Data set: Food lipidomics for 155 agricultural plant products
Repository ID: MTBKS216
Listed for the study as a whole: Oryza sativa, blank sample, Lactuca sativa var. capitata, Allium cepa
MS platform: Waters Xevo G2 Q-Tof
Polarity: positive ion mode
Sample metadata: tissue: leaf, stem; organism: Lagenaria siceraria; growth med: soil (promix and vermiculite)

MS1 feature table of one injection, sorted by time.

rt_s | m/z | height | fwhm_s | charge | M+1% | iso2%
645 | 536.4446 | 4.4e2 | 3 | - | - | -
645 | 149.9263 | 3.7e2 | 2 | - | - | -
646 | 392.2975 | 3.9e2 | 2 | - | - | -
646 | 450.3589 | 3.7e2 | 3 | - | - | -
646 | 710.4943 | 4.2e2 | 2 | - | - | -
646 | 409.3769 | 6.9e2 | 1 | - | - | -
646 | 714.5030 | 5.6e2 | 3 | 1 | 26 | -
646 | 695.4571 | 3.7e2 | 3 | - | - | -
646 | 139.1251 | 5.3e2 | 4 | - | - | -
647 | 301.2209 | 4.8e2 | 1 | - | - | -
647 | 410.3908 | 4.6e2 | 2 | - | - | -
647 | 893.5468 | 7.0e2 | 13 | - | - | -
648 | 1027.9941 | 4.2e2 | 3 | - | - | -
648 | 167.0368 | 3.6e2 | 2 | - | - | -
648 | 690.4986 | 8.7e2 | 3 | - | - | -
648 | 756.5665 | 3.6e2 | 4 | - | - | -
648 | 111.0905 | 9.0e2 | 2 | - | - | -
648 | 427.3799 | 7.4e2 | 4 | - | - | -
648 | 183.1509 | 6.6e2 | 4 | - | - | -
648 | 151.1152 | 5.2e2 | 2 | - | - | -
648 | 137.1073 | 3.2e2 | 10 | - | - | -
648 | 1127.0814 | 4.9e2 | 3 | - | - | -
648 | 125.1122 | 3.6e2 | 2 | - | - | -
648 | 170.1539 | 3.5e2 | 2 | - | - | -
648 | 937.9201 | 3.4e2 | 2 | - | - | -
648 | 198.1614 | 3.2e2 | 1 | - | - | -
649 | 688.5009 | 1.1e3 | 2 | 1 | 30 | -
649 | 338.3384 | 3.2e2 | 3 | - | - | -
649 | 871.5784 | 1.1e3 | 6 | - | - | -
649 | 251.1831 | 5.0e2 | 2 | - | - | -
649 | 710.4701 | 4.9e2 | 2 | - | - | -
649 | 190.9594 | 1.2e3 | 7 | - | - | -
649 | 936.8910 | 8.0e2 | 2 | - | - | -
649 | 125.1059 | 7.2e2 | 2 | - | - | -
649 | 158.1561 | 4.8e2 | 1 | - | - | -
649 | 450.3519 | 3.4e2 | 2 | - | - | -
649 | 167.0316 | 4.7e2 | 1 | - | - | -
649 | 129.1047 | 3.7e2 | 1 | - | - | -
650 | 149.9322 | 1.0e3 | 3 | - | - | -
650 | 156.1408 | 3.5e2 | 5 | - | - | -
650 | 1027.0112 | 6.1e2 | 2 | - | - | -
650 | 1020.9239 | 4.2e2 | 1 | - | - | -
650 | 536.4384 | 5.8e2 | 7 | - | - | -
650 | 199.1650 | 5.6e2 | 2 | - | - | -
651 | 872.5703 | 8.5e2 | 6 | - | - | -
651 | 879.8691 | 4.1e2 | 2 | - | - | -
651 | 714.4983 | 3.5e2 | 1 | - | - | -
651 | 878.8837 | 4.2e2 | 4 | - | - | -
652 | 199.1692 | 6.7e2 | 2 | - | - | -
652 | 171.1494 | 6.6e2 | 2 | - | - | -
652 | 689.5036 | 5.2e2 | 2 | - | - | -
652 | 712.4902 | 4.5e2 | 3 | - | - | -
652 | 894.5404 | 4.4e2 | 3 | - | - | -
652 | 427.3758 | 6.7e2 | 3 | - | - | -
652 | 894.8430 | 4.4e2 | 2 | - | - | -
652 | 301.2143 | 4.2e2 | 3 | - | - | -
652 | 690.4975 | 3.3e2 | 3 | - | - | -
652 | 183.1483 | 7.0e2 | 4 | - | - | -
652 | 893.5572 | 6.0e2 | 1 | - | - | -
652 | 279.1607 | 5.5e2 | 4 | - | - | -
652 | 450.3579 | 3.3e2 | 2 | - | - | -
653 | 155.1167 | 6.8e2 | 2 | - | - | -
653 | 714.5148 | 5.4e2 | 4 | - | - | -
653 | 112.1137 | 4.5e2 | 1 | - | - | -
653 | 693.4491 | 3.9e2 | 6 | - | - | -
653 | 690.5109 | 8.2e2 | 8 | - | - | -
653 | 158.1549 | 4.8e2 | 3 | - | - | -
653 | 167.0354 | 3.2e2 | 1 | - | - | -
653 | 170.1308 | 1.4e3 | 13 | - | - | -
653 | 872.5813 | 6.0e2 | 4 | - | - | -
653 | 920.8983 | 3.9e2 | 2 | - | - | -
653 | 338.3392 | 3.8e2 | 3 | - | - | -
654 | 129.1033 | 6.3e2 | 3 | - | - | -
654 | 219.1707 | 4.2e2 | 2 | - | - | -
654 | 536.4524 | 3.9e2 | 2 | - | - | -
654 | 183.1503 | 9.6e2 | 8 | - | - | -
654 | 139.1239 | 4.3e2 | 6 | - | - | -
654 | 710.4833 | 3.2e2 | 2 | - | - | -
654 | 893.5728 | 3.4e2 | 2 | - | - | -
655 | 151.1200 | 8.4e2 | 1 | - | - | -
655 | 409.3854 | 1.5e3 | 8 | 1 | 38 | -
655 | 149.9346 | 9.5e2 | 2 | - | - | -
655 | 151.1240 | 6.2e2 | 6 | - | - | -
655 | 128.1096 | 6.0e2 | 3 | - | - | -
655 | 149.9310 | 1.2e3 | 3 | - | - | -
655 | 756.5625 | 4.9e2 | 3 | - | - | -
656 | 188.9585 | 9.8e2 | 4 | - | - | -
656 | 190.9581 | 6.4e2 | 1 | - | - | -
656 | 198.1676 | 4.0e2 | 3 | - | - | -
656 | 207.1693 | 3.9e2 | 2 | - | - | -
656 | 427.3690 | 3.8e2 | 2 | - | - | -
656 | 690.4773 | 3.5e2 | 2 | - | - | -
656 | 409.3809 | 1.5e3 | 3 | - | - | -
656 | 690.5018 | 8.7e2 | 2 | - | - | -
656 | 153.1263 | 4.5e2 | 1 | - | - | -
656 | 688.4927 | 9.3e2 | 11 | - | - | -
656 | 199.1690 | 3.7e2 | 5 | - | - | -
656 | 1085.9872 | 5.1e2 | 6 | - | - | -
656 | 142.1231 | 4.8e2 | 1 | - | - | -
656 | 1047.9631 | 4.0e2 | 3 | - | - | -
656 | 427.3903 | 3.5e2 | 2 | - | - | -
656 | 125.1118 | 3.1e2 | 2 | - | - | -
657 | 1086.9952 | 8.1e2 | 3 | 1 | 56 | -
657 | 693.4454 | 5.2e2 | 2 | - | - | -
657 | 956.9287 | 4.1e2 | 3 | - | - | -
657 | 1135.8285 | 3.9e2 | 4 | - | - | -
657 | 878.8779 | 6.2e2 | 2 | - | - | -
657 | 450.3603 | 5.1e2 | 2 | - | - | -
657 | 713.4986 | 3.3e2 | 1 | - | - | -
658 | 129.1069 | 5.0e2 | 1 | - | - | -
658 | 1045.7834 | 4.8e2 | 2 | - | - | -
658 | 156.1400 | 4.8e2 | 2 | - | - | -
658 | 170.1549 | 4.4e2 | 1 | - | - | -
658 | 1046.9625 | 1.0e3 | 4 | - | - | -
658 | 170.1292 | 1.5e3 | 4 | - | - | -
658 | 536.4414 | 7.2e2 | 1 | - | - | -
658 | 125.1086 | 5.7e2 | 7 | - | - | -
658 | 167.0364 | 4.4e2 | 9 | - | - | -
658 | 279.1564 | 3.3e2 | 2 | - | - | -
658 | 125.1018 | 7.7e2 | 3 | - | - | -
659 | 712.4931 | 8.7e2 | 3 | - | - | -
659 | 118.0859 | 4.0e2 | 6 | - | - | -
659 | 878.8625 | 7.1e2 | 2 | - | - | -
659 | 139.1209 | 5.0e2 | 1 | - | - | -
659 | 710.4814 | 4.0e2 | 4 | - | - | -
659 | 758.5794 | 4.4e2 | 2 | - | - | -
659 | 894.5614 | 4.4e2 | 2 | - | - | -
659 | 129.1005 | 4.0e2 | 4 | - | - | -
659 | 716.5305 | 3.7e2 | 3 | - | - | -
659 | 190.9611 | 8.2e2 | 4 | - | - | -
659 | 995.9089 | 5.2e2 | 3 | - | - | -
659 | 188.9538 | 4.1e2 | 2 | - | - | -
659 | 172.1689 | 3.6e2 | 2 | - | - | -
660 | 142.1223 | 6.1e2 | 3 | - | - | -
660 | 693.4598 | 4.4e2 | 4 | - | - | -
660 | 170.1535 | 3.5e2 | 3 | - | - | -
660 | 536.4133 | 3.4e2 | 4 | - | - | -
660 | 1086.9938 | 3.4e2 | 3 | - | - | -
660 | 893.5651 | 8.0e2 | 2 | - | - | -
660 | 190.9559 | 7.6e2 | 2 | - | - | -
660 | 149.9266 | 6.6e2 | 2 | - | - | -
660 | 872.5688 | 4.9e2 | 4 | - | - | -
660 | 450.3515 | 4.1e2 | 3 | - | - | -
660 | 409.3752 | 7.0e2 | 3 | - | - | -
660 | 199.1658 | 6.9e2 | 3 | - | - | -
660 | 536.4438 | 3.5e2 | 3 | - | - | -
661 | 714.5151 | 4.6e2 | 4 | - | - | -
661 | 338.3389 | 3.9e2 | 4 | - | - | -
661 | 689.4904 | 3.8e2 | 3 | - | - | -
661 | 279.1616 | 3.4e2 | 2 | - | - | -
661 | 950.9227 | 3.2e2 | 3 | - | - | -
661 | 139.1233 | 5.0e2 | 8 | - | - | -
662 | 871.5585 | 6.2e2 | 2 | - | - | -
662 | 782.5541 | 6.0e2 | 1 | - | - | -
662 | 810.7531 | 3.2e2 | 3 | - | - | -
662 | 251.1852 | 5.9e2 | 1 | - | - | -
663 | 914.8827 | 6.0e2 | 1 | - | - | -
663 | 915.8683 | 4.0e2 | 7 | - | - | -
663 | 450.3655 | 3.9e2 | 1 | - | - | -
663 | 689.5043 | 3.8e2 | 4 | - | - | -
663 | 129.1052 | 4.4e2 | 4 | - | - | -
663 | 279.1549 | 3.7e2 | 2 | - | - | -
664 | 190.9560 | 7.7e2 | 2 | - | - | -
664 | 957.9598 | 3.8e2 | 2 | - | - | -
664 | 128.1118 | 5.0e2 | 3 | - | - | -
664 | 128.1069 | 8.9e2 | 7 | - | - | -
664 | 894.5594 | 4.5e2 | 1 | - | - | -
664 | 716.5250 | 3.3e2 | 4 | - | - | -
664 | 907.5275 | 3.2e2 | 2 | - | - | -
664 | 689.4910 | 5.8e2 | 3 | - | - | -
664 | 695.4688 | 3.8e2 | 2 | - | - | -
664 | 714.5001 | 3.6e2 | 1 | - | - | -
665 | 690.5098 | 6.8e2 | 12 | - | - | -
665 | 1247.0705 | 5.6e2 | 1 | 1 | 67 | -
665 | 956.9380 | 3.8e2 | 2 | - | - | -
665 | 279.1637 | 6.0e2 | 2 | - | - | -
665 | 338.3437 | 3.1e2 | 1 | - | - | -
665 | 688.4836 | 8.9e2 | 3 | - | - | -
665 | 536.4372 | 4.6e2 | 3 | - | - | -
665 | 920.9237 | 3.3e2 | 3 | - | - | -
665 | 693.4441 | 4.1e2 | 2 | - | - | -
665 | 199.1726 | 3.9e2 | 4 | - | - | -
665 | 691.5084 | 3.8e2 | 3 | - | - | -
666 | 125.1062 | 8.8e2 | 6 | - | - | -
666 | 893.5316 | 7.4e2 | 2 | - | - | -
666 | 758.5770 | 3.8e2 | 2 | - | - | -
666 | 872.5738 | 5.8e2 | 3 | - | - | -
667 | 914.8878 | 1.1e3 | 4 | - | - | -
667 | 158.1555 | 3.7e2 | 5 | - | - | -
667 | 427.3825 | 6.6e2 | 5 | - | - | -
667 | 219.1739 | 6.1e2 | 1 | - | - | -
667 | 151.1225 | 5.6e2 | 1 | - | - | -
667 | 392.2841 | 5.4e2 | 5 | 1 | 27 | -
667 | 171.1544 | 3.7e2 | 3 | - | - | -
667 | 338.3372 | 3.4e2 | 2 | - | - | -
667 | 715.5161 | 4.7e2 | 2 | - | - | -
667 | 338.3533 | 4.7e2 | 1 | - | - | -
667 | 573.4869 | 3.8e2 | 2 | - | - | -
667 | 170.1295 | 1.5e3 | 9 | - | - | -
667 | 915.8898 | 9.4e2 | 4 | - | - | -
